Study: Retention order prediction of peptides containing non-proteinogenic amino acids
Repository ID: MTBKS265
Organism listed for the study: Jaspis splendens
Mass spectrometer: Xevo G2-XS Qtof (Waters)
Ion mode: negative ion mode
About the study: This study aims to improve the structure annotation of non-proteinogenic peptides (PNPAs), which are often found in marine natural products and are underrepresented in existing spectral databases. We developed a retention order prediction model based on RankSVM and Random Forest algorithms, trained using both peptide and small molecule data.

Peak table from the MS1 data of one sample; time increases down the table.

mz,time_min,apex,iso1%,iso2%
116.933,5.32,3.0e2,-,-
299.024,5.33,3.8e2,-,-
861.498,5.33,4.1e2,-,-
173.119,5.34,3.7e2,-,-
417.915,5.34,4.7e2,-,-
135.010,5.34,3.5e2,-,-
415.917,5.34,5.4e2,-,-
415.904,5.35,3.0e2,-,-
197.012,5.36,4.4e2,-,-
170.018,5.36,3.0e2,-,-
198.015,5.37,4.0e2,-,-
208.000,5.37,2.8e2,-,-
190.998,5.37,4.2e2,-,-
463.881,5.37,3.7e2,-,-
225.009,5.37,3.2e2,-,-
109.028,5.37,4.2e2,-,-
316.018,5.38,2.8e2,-,-
209.008,5.38,4.0e2,-,-
604.107,5.38,2.9e2,-,-
181.013,5.39,5.0e2,-,-
316.026,5.39,3.1e2,-,-
207.002,5.39,3.6e2,-,-
287.024,5.39,2.8e2,-,-
180.008,5.39,2.8e2,-,-
803.448,5.39,2.6e2,-,-
604.085,5.40,3.4e2,-,-
271.025,5.40,4.1e2,-,-
425.900,5.40,4.0e2,-,-
256.070,5.40,2.8e2,-,-
316.017,5.40,2.7e2,-,-
180.003,5.40,5.1e2,-,-
195.815,5.40,3.6e2,-,-
427.907,5.41,3.7e2,-,-
181.012,5.41,5.4e2,-,-
349.022,5.41,2.7e2,-,-
116.933,5.41,3.3e2,-,-
153.018,5.42,4.7e2,-,-
425.905,5.42,3.9e2,-,-
817.440,5.42,2.9e2,-,-
195.811,5.42,6.1e2,-,-
463.878,5.43,5.4e2,-,-
255.064,5.43,3.8e2,-,-
209.008,5.43,2.7e2,-,-
331.006,5.43,2.7e2,-,-
315.016,5.43,6.2e2,-,-
109.028,5.43,3.2e2,-,-
197.823,5.43,2.8e2,-,-
271.025,5.44,3.7e2,22,-
603.087,5.44,6.5e2,-,-
315.010,5.44,3.7e2,-,-
173.118,5.44,3.2e2,-,-
318.042,5.45,5.2e2,-,-
206.997,5.45,6.0e2,-,-
197.012,5.45,4.8e2,-,-
199.803,5.45,4.3e2,-,-
461.879,5.45,3.0e2,-,-
303.035,5.46,3.6e2,-,-
195.808,5.46,6.0e2,-,-
206.991,5.46,3.3e2,-,-
427.902,5.46,2.7e2,-,-
197.009,5.47,4.3e2,-,-
255.071,5.48,3.0e2,-,-
318.040,5.48,3.2e2,-,-
425.903,5.48,3.9e2,-,-
735.374,5.49,3.0e2,-,-
303.045,5.49,2.7e2,-,-
197.012,5.49,3.4e2,-,-
699.402,5.49,4.7e2,-,-
173.117,5.50,4.0e2,-,-
747.411,5.50,3.8e2,-,-
333.030,5.50,2.7e2,-,-
746.425,5.50,4.2e2,-,-
735.380,5.50,3.6e2,-,-
318.040,5.50,3.2e2,-,-
299.016,5.51,4.8e2,-,-
747.426,5.51,3.4e2,-,-
199.807,5.52,5.5e2,-,-
173.118,5.52,3.9e2,-,-
145.929,5.52,3.2e2,-,-
169.010,5.53,3.3e2,-,-
735.387,5.53,2.8e2,-,-
179.003,5.53,3.4e2,-,-
116.929,5.54,4.7e2,-,-
199.803,5.54,6.5e2,-,-
178.998,5.54,4.8e2,-,-
299.043,5.54,3.3e2,-,-
299.025,5.54,6.2e2,-,-
745.393,5.55,4.7e2,-,-
116.930,5.55,5.6e2,-,-
299.021,5.55,3.9e2,-,-
299.042,5.56,3.2e2,-,-
199.806,5.56,6.2e2,-,-
173.115,5.56,3.6e2,-,-
178.997,5.57,4.2e2,-,-
145.929,5.57,2.8e2,-,-
185.120,5.58,3.2e2,-,-
116.929,5.58,4.0e2,-,-
299.048,5.59,2.7e2,-,-
199.803,5.60,4.3e2,-,-
173.120,5.60,3.1e2,-,-
